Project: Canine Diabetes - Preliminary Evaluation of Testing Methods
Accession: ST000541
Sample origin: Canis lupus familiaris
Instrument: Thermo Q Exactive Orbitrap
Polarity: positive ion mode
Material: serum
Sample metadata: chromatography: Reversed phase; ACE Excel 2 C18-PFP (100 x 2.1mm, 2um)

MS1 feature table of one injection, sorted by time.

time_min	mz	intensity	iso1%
3.34	194.0841	5.7e5	10
3.34	142.9618	1.2e5	-
3.37	162.0071	2.0e5	-
3.38	88.5248	1.5e5	-
3.39	123.0439	8.9e5	7
3.39	171.0745	7.6e5	-
3.39	83.0604	7.5e5	5
3.39	142.0956	4.8e5	-
3.39	266.0328	4.2e5	12
3.39	119.0490	3.7e5	4
3.39	147.0437	3.6e5	13
3.39	210.0829	3.6e5	-
3.39	187.0973	1.8e5	-
3.39	107.0487	1.8e5	-
3.39	220.0366	1.7e5	-
3.39	129.0549	1.4e5	-
3.39	363.1539	1.4e5	-
3.39	111.0391	1.4e5	-
3.39	282.0049	1.1e5	-
3.39	226.0449	8.9e4	-
3.39	129.0643	8.6e4	-
3.40	208.0997	2.8e5	-
3.40	146.9372	1.2e5	-
3.40	141.0714	9.5e4	-
3.40	108.5363	7.7e4	-
3.43	100.9316	9.0e4	-
3.43	168.0629	8.1e4	-
3.43	138.9858	8.0e4	-
3.44	86.9927	1.3e5	-
3.46	146.1173	2.1e5	-
3.47	146.0809	1.9e5	-
3.51	153.0518	8.1e4	-
3.56	156.0419	1.5e5	-
3.57	181.0525	1.8e5	-
3.58	175.0396	1.6e5	-
3.58	151.0422	1.1e5	-
3.60	142.9616	1.0e5	-
3.65	186.1121	1.9e5	11
3.65	111.0440	1.1e5	-
3.68	282.1191	4.1e5	12
3.68	169.0468	2.1e5	-
3.68	147.0648	1.8e5	-
3.68	122.5282	1.4e5	-
3.68	164.0915	1.0e5	-
3.71	144.1017	1.3e5	-
3.75	159.1126	1.9e5	-
3.78	139.9820	6.9e5	-
3.78	142.9614	1.1e5	-
3.78	138.0521	8.0e4	-
3.81	144.0653	4.0e5	7
3.82	221.0916	4.5e5	12
3.82	141.9776	9.1e4	-
3.82	203.0810	9.1e4	-
3.94	126.0271	8.4e4	-
3.96	142.9617	1.2e5	-
3.97	129.9789	1.2e5	-
3.98	192.1591	1.1e5	-
3.98	149.9402	1.1e5	-
3.98	160.9720	1.0e5	-
3.98	159.0761	8.2e4	-
4.05	101.0597	4.5e5	6
4.05	235.1184	7.7e4	-
4.07	141.0519	3.7e5	6
4.07	139.0864	1.4e5	-
4.07	176.0736	1.3e5	-
4.07	203.0224	9.7e4	-
4.07	148.0965	8.9e4	-
4.07	218.9943	8.3e4	-
4.14	182.0809	1.4e5	-
4.14	142.9617	1.1e5	-
4.20	126.0661	1.3e5	-
4.20	262.0373	1.1e5	-
4.20	242.1129	8.1e4	-
4.22	172.0964	2.6e5	8
4.22	139.0362	1.4e5	-
4.22	116.5283	8.4e4	-
4.22	107.5229	7.6e4	-
4.24	190.1070	1.1e5	-
4.30	173.0781	8.2e5	7
4.30	151.0962	3.7e5	6
4.30	168.1226	1.2e5	-
4.30	196.1540	9.1e4	-
4.31	155.0812	3.9e5	9
4.38	142.9619	1.1e5	-
4.44	203.1386	1.3e5	-
4.46	131.9297	7.6e4	-
4.48	79.5195	1.7e5	-
4.55	125.0025	2.7e5	-
4.55	153.9556	1.2e5	-
4.55	163.0029	9.9e4	-
4.57	139.0865	7.6e4	-
4.67	134.9867	2.7e5	-
4.68	142.9617	9.2e4	-
4.71	83.0216	4.2e5	-
4.73	173.0431	2.4e5	-
4.73	151.0612	2.2e5	-
4.74	116.9661	5.4e5	-
4.74	164.9479	2.2e5	-
4.75	200.9720	1.3e5	-
4.77	90.0197	9.2e4	-
4.78	126.9980	4.2e5	-
4.78	152.9972	2.4e5	-
4.78	186.9806	2.0e5	-
4.78	144.9610	1.3e5	-
4.78	232.1284	1.2e5	-
4.78	134.9577	1.0e5	-
4.78	138.9913	9.3e4	-
4.80	106.9919	2.5e5	-
4.80	132.9980	1.0e5	-
4.80	190.0020	8.9e4	-
4.81	166.9861	2.9e5	-
4.81	204.2034	1.2e5	-
4.81	144.9999	8.8e4	-
4.82	176.9803	1.3e5	-
4.84	226.1044	6.1e5	10
4.84	187.9638	9.2e4	-
4.85	83.0604	5.2e5	6
4.85	174.9846	8.0e4	-
4.86	89.0346	2.2e5	-
4.86	86.9927	1.2e5	-
4.88	116.9473	7.9e4	-
4.89	142.9619	1.1e5	-
4.90	106.9631	8.8e4	-
4.93	152.9469	9.9e4	-
4.93	153.0657	9.8e4	-
4.99	100.0756	1.7e5	-
5.02	161.9690	1.8e5	-
5.06	93.0154	1.1e5	-
5.09	142.9612	9.7e4	-
5.16	105.0033	3.0e5	-
5.23	171.0988	2.8e5	11
5.23	164.9704	9.4e4	-
5.25	99.0033	3.7e5	-
5.25	113.0960	1.7e5	-
5.25	121.0719	1.7e5	-
5.32	162.1122	2.0e5	-
5.35	83.0216	4.3e5	-
5.53	142.9620	9.9e4	-
5.53	126.0272	9.0e4	-
5.58	130.0165	7.9e4	-
5.59	128.0191	5.0e5	-
5.63	244.0608	1.5e5	-
5.65	222.0790	8.6e5	9
5.65	130.0498	2.9e5	7
5.65	160.0351	1.5e5	-
5.65	151.0298	1.2e5	15
5.65	148.5272	9.2e4	-
5.66	187.9865	1.0e5	-
5.68	152.0704	4.5e5	11
5.69	136.0613	8.3e5	6
5.69	270.1194	8.3e4	-
5.69	352.0560	7.5e4	-
5.70	129.0549	1.0e5	-
5.70	162.1122	9.3e4	-
5.72	176.0131	9.5e4	-
5.75	104.1069	1.3e5	-
5.75	119.0702	7.7e4	-
5.76	129.0440	2.9e5	-
5.76	120.0387	2.5e5	-
5.76	117.5360	2.3e5	-
5.76	108.5307	1.1e5	-
5.76	203.0224	8.1e4	-
5.78	122.0191	5.4e5	-
5.78	167.9768	1.2e5	-
5.78	199.1074	9.5e4	-
5.78	226.1545	8.4e4	-
5.79	120.0236	4.0e5	-
5.79	88.5209	8.6e4	-
5.80	134.0447	1.1e5	-
5.80	169.0468	1.0e5	-
5.82	195.9680	9.0e4	-
5.83	148.0183	1.7e5	-
5.86	150.0140	6.0e5	-
5.86	130.0497	3.7e5	5
5.86	160.0351	2.7e5	-
5.86	151.0298	2.2e5	11
5.86	244.0608	2.0e5	8
5.86	180.9894	1.7e5	-
5.86	156.0419	1.5e5	-
5.86	211.0021	8.1e4	-
5.86	148.5272	7.5e4	-
5.87	247.1283	6.3e5	10
5.87	119.0010	1.3e5	-
5.89	137.0457	1.2e5	-
5.90	248.1487	1.9e5	-
5.91	158.0027	5.8e5	-
5.91	227.1877	8.5e4	36
5.93	431.3868	5.6e5	32
5.93	157.1697	4.9e5	9
5.93	140.1431	2.2e5	10
5.93	128.6409	1.4e5	-
5.93	256.2741	1.2e5	-
5.93	85.0885	1.1e5	-
5.93	120.1277	8.8e4	-
5.94	130.0079	3.2e5	-
5.94	183.9884	1.5e5	-
5.94	146.1505	1.2e5	35
5.95	129.0440	6.4e5	-
5.95	203.0222	1.4e5	-
5.95	171.1125	1.3e5	-
